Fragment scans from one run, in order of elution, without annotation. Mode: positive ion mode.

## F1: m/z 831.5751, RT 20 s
95.0861 <3> 184.0725 <4> 407.2241 <2> 421.2394 <9> 437.2713 <2> 449.2717 <3> 465.2292 <9> 476.2579 <2>
479.2443 <8> 480.2540 <2> 494.2685 <8> 507.2767 <2> 509.2898 <2> 552.2740 <18> 553.2816 <100> 595.3326 <2>
651.6462 <4> 831.5784 <87>

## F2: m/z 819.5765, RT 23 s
83.9517 <3> 88.0715 <3> 161.1971 <3> 184.0747 <4> 189.8582 <3> 198.9753 <5> 437.2351 <4> 451.2503 <16>
523.2677 <11> 524.2811 <4> 541.2473 <12> 549.2878 <7> 669.6877 <4> 775.5479 <6> 801.5685 <9> 819.5748 <100>

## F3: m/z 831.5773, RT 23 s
95.0860 <2> 184.0734 <6> 421.2396 <7> 436.2623 <2> 449.2720 <4> 451.2133 <2> 465.2277 <9> 476.2595 <2>
479.2443 <10> 480.2546 <3> 493.2564 <2> 494.2683 <8> 507.2764 <2> 509.2941 <2> 552.2742 <18> 553.2815 <100>
651.6486 <3> 831.5776 <86>

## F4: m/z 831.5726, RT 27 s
81.0705 <3> 95.0861 <2> 109.1015 <2> 184.0733 <7> 407.2257 <2> 421.2392 <10> 449.2710 <2> 465.2269 <7>
479.2473 <7> 480.2538 <2> 494.2678 <8> 507.2800 <3> 509.2923 <2> 552.2742 <16> 553.2816 <100> 651.6486 <4>
787.5528 <2> 831.5783 <81>

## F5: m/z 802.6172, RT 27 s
81.0704 <5> 95.0861 <4> 114.0893 <3> 122.0581 <4> 140.0683 <100> 341.3055 <4> 377.3050 <6> 399.2879 <4>
417.2980 <36> 436.3798 <3> 605.5502 <5> 622.6215 <3> 681.5424 <98> 685.5396 <6> 699.5526 <4> 715.5513 <21>
740.6142 <10> 802.6174 <34>

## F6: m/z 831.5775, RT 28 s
95.0862 <2> 109.1019 <2> 184.0732 <8> 407.2242 <2> 421.2392 <9> 449.2731 <3> 451.2133 <2> 465.2299 <8>
479.2435 <9> 480.2527 <3> 494.2685 <6> 507.2766 <2> 552.2742 <16> 553.2816 <100> 581.3200 <2> 651.6498 <4>
813.5691 <2> 831.5779 <84>

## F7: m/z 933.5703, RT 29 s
95.0858 <7> 465.2299 <6> 503.2440 <100> 519.2407 <12> 537.2514 <8> 551.2606 <7> 554.2861 <7> 563.2344 <7>
565.2463 <6> 566.2475 <17> 567.2560 <41> 568.2664 <16> 581.2410 <8> 595.2557 <13> 637.2621 <14> 654.2734 <12>
655.2786 <36> 933.5756 <12>

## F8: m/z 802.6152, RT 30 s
81.0706 <2> 95.0862 <4> 109.1020 <3> 122.0581 <4> 140.0683 <100> 184.0740 <3> 339.2915 <3> 341.3060 <3>
377.3048 <6> 417.2975 <40> 605.5541 <3> 622.6201 <3> 681.5426 <96> 685.5410 <6> 699.5527 <4> 715.5538 <19>
740.6178 <7> 802.6183 <36>

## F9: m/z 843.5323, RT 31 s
81.0708 <6> 104.1369 <5> 281.1952 <5> 379.2807 <12> 408.3171 <6> 477.2695 <7> 503.2446 <82> 521.2543 <15>
531.2350 <8> 565.2433 <78> 566.2924 <8> 567.2954 <40> 614.2712 <6> 617.5113 <100> 663.6464 <11> 798.1581 <6>

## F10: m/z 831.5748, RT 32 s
81.0706 <2> 95.0861 <2> 184.0733 <4> 407.2248 <2> 421.2386 <11> 435.2574 <2> 436.2650 <2> 449.2705 <3>
451.2130 <2> 465.2290 <8> 479.2444 <8> 480.2544 <3> 493.2618 <2> 494.2696 <6> 552.2744 <18> 553.2815 <100>
651.6494 <5> 831.5781 <78>

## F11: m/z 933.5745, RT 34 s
465.2301 <11> 503.2446 <100> 519.2427 <16> 554.2809 <7> 563.2273 <7> 565.2462 <10> 566.2452 <15> 567.2582 <55>
568.2661 <21> 581.2375 <11> 595.2549 <12> 622.2355 <8> 623.2514 <8> 637.2587 <12> 654.2729 <13> 655.2792 <43>
901.5402 <7> 933.5803 <19>

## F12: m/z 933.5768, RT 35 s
465.2264 <10> 503.2454 <100> 519.2418 <18> 537.2513 <7> 551.2626 <10> 563.2292 <7> 566.2498 <11> 567.2585 <49>
568.2682 <22> 581.2382 <13> 595.2566 <13> 621.2650 <8> 623.2476 <10> 637.2679 <15> 654.2710 <11> 655.2786 <34>
901.5413 <7> 933.5782 <17>

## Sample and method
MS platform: Q Exactive
Run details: run type: blank
Data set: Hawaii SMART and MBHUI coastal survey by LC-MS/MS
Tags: DOM, Hawaii, Non-targeted LC-MS/MS
Accession: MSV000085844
